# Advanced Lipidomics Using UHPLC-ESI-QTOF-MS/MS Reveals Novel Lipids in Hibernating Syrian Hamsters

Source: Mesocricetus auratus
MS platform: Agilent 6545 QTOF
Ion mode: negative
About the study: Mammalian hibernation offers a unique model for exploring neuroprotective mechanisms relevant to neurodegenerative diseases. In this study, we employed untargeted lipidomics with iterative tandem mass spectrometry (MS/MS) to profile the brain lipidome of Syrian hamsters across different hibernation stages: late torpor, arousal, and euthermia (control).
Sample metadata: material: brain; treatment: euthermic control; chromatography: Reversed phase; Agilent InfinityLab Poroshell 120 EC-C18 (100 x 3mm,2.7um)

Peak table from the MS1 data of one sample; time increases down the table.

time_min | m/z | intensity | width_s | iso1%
9.62 | 847.612 | 7.8e2 | 16 | -
9.63 | 291.199 | 4.3e3 | 25 | 22
9.63 | 410.279 | 2.5e3 | 85 | -
9.63 | 960.605 | 2.4e3 | 10 | -
9.63 | 830.613 | 1.6e3 | 8 | 48
9.63 | 858.591 | 7.8e2 | 9 | -
9.64 | 894.523 | 1.3e3 | 12 | -
9.64 | 726.317 | 1.3e3 | 12 | 29
9.64 | 810.606 | 1.2e3 | 7 | -
9.64 | 936.498 | 8.7e2 | 13 | 75
9.64 | 748.299 | 8.4e2 | 10 | -
9.64 | 913.536 | 7.6e2 | 12 | -
9.65 | 666.297 | 1.9e3 | 12 | 30
9.65 | 1062.541 | 7.3e2 | 13 | -
9.66 | 994.536 | 9.3e2 | 12 | -
9.67 | 986.620 | 4.3e3 | 10 | 64
9.67 | 1068.623 | 1.0e3 | 10 | -
9.68 | 523.452 | 1.5e3 | 10 | -
9.68 | 601.513 | 8.8e2 | 9 | -
9.68 | 519.348 | 7.4e2 | 59 | -
9.69 | 369.300 | 1.1e3 | 24 | -
9.69 | 524.455 | 9.1e2 | 5 | -
9.69 | 1091.614 | 8.7e2 | 16 | -
9.69 | 747.561 | 7.5e2 | 7 | -
9.70 | 598.541 | 5.7e3 | 9 | 42
9.70 | 736.527 | 1.1e3 | 10 | 59
9.70 | 470.302 | 8.3e2 | 18 | -
9.71 | 880.528 | 2.9e3 | 11 | -
9.71 | 962.532 | 1.3e3 | 11 | -
9.71 | 928.614 | 1.2e3 | 11 | -
9.71 | 294.179 | 7.8e2 | 22 | -
9.72 | 145.050 | 8.0e2 | 43 | -
9.72 | 1008.610 | 3.2e3 | 15 | 60
9.72 | 338.244 | 2.9e3 | 245 | -
9.72 | 1090.611 | 1.4e3 | 14 | -
9.73 | 927.612 | 3.2e3 | 16 | -
9.73 | 881.532 | 1.6e3 | 10 | -
9.73 | 817.557 | 1.5e3 | 11 | -
9.73 | 824.521 | 8.3e2 | 9 | -
9.74 | 605.477 | 6.0e3 | 11 | 38
9.74 | 1114.614 | 1.7e3 | 11 | -
9.74 | 719.532 | 7.2e2 | 13 | -
9.76 | 816.555 | 3.1e3 | 11 | -
9.77 | 1032.612 | 4.3e3 | 10 | -
9.77 | 909.485 | 9.1e2 | 11 | -
9.77 | 805.498 | 7.7e2 | 9 | -
9.78 | 1034.615 | 9.6e2 | 12 | 45
9.79 | 471.334 | 1.7e3 | 248 | -
9.80 | 1115.617 | 1.2e3 | 11 | -
9.80 | 1196.615 | 9.5e2 | 9 | -
9.81 | 1033.615 | 2.1e3 | 11 | -
9.81 | 876.622 | 1.3e3 | 10 | 52
9.82 | 972.590 | 7.8e2 | 11 | -
9.82 | 172.998 | 1.0e3 | 15 | -
9.83 | 152.992 | 5.0e3 | 99 | -
9.84 | 151.995 | 2.8e3 | 98 | -
9.84 | 171.065 | 1.8e3 | 125 | -
9.84 | 126.057 | 7.7e2 | 67 | -
9.85 | 830.531 | 1.4e3 | 9 | 57
9.86 | 756.598 | 3.5e3 | 9 | 49
9.87 | 724.528 | 2.7e3 | 12 | 53
9.87 | 223.021 | 1.6e3 | 21 | -
9.89 | 817.622 | 8.4e2 | 12 | -
9.90 | 593.019 | 1.2e3 | 17 | -
9.91 | 955.633 | 9.4e2 | 11 | -
9.92 | 792.630 | 3.4e3 | 9 | -
9.92 | 596.544 | 1.8e3 | 21 | -
9.92 | 511.016 | 1.7e3 | 17 | -
9.92 | 873.630 | 1.5e3 | 10 | 62
9.92 | 806.590 | 1.3e3 | 10 | -
9.92 | 816.618 | 1.0e3 | 12 | -
9.92 | 429.013 | 1.0e3 | 17 | -
9.92 | 894.621 | 2.3e3 | 11 | 59
9.93 | 182.970 | 8.7e2 | 14 | -
9.93 | 228.938 | 8.1e2 | 8 | -
9.94 | 976.613 | 8.8e2 | 18 | 71
9.96 | 1070.550 | 1.3e3 | 11 | 73
9.96 | 142.019 | 1.2e3 | 3 | -
9.96 | 793.633 | 9.9e2 | 10 | -
9.96 | 102.974 | 7.8e2 | 24 | -
9.97 | 642.299 | 8.9e2 | 13 | -
9.97 | 724.302 | 8.2e2 | 9 | -
9.97 | 352.998 | 7.4e2 | 16 | -
9.97 | 825.546 | 6.2e3 | 11 | 29
9.97 | 988.547 | 2.3e3 | 11 | 55
9.97 | 517.297 | 1.4e3 | 15 | 54
9.97 | 143.991 | 7.8e2 | 12 | -
9.98 | 664.281 | 1.4e3 | 15 | -
9.98 | 582.278 | 8.0e2 | 13 | -
9.98 | 800.496 | 8.0e2 | 12 | 47
9.99 | 906.544 | 5.3e3 | 13 | 50
10.00 | 595.541 | 3.8e3 | 24 | -
10.00 | 827.521 | 1.1e3 | 11 | 40
10.00 | 806.305 | 7.8e2 | 10 | -
10.01 | 395.313 | 2.2e3 | 41 | -
10.02 | 746.285 | 1.0e3 | 17 | -
10.02 | 823.560 | 5.8e3 | 10 | -
10.02 | 773.577 | 1.2e3 | 12 | -
10.02 | 715.527 | 9.4e2 | 10 | -
10.02 | 770.614 | 7.6e2 | 21 | -
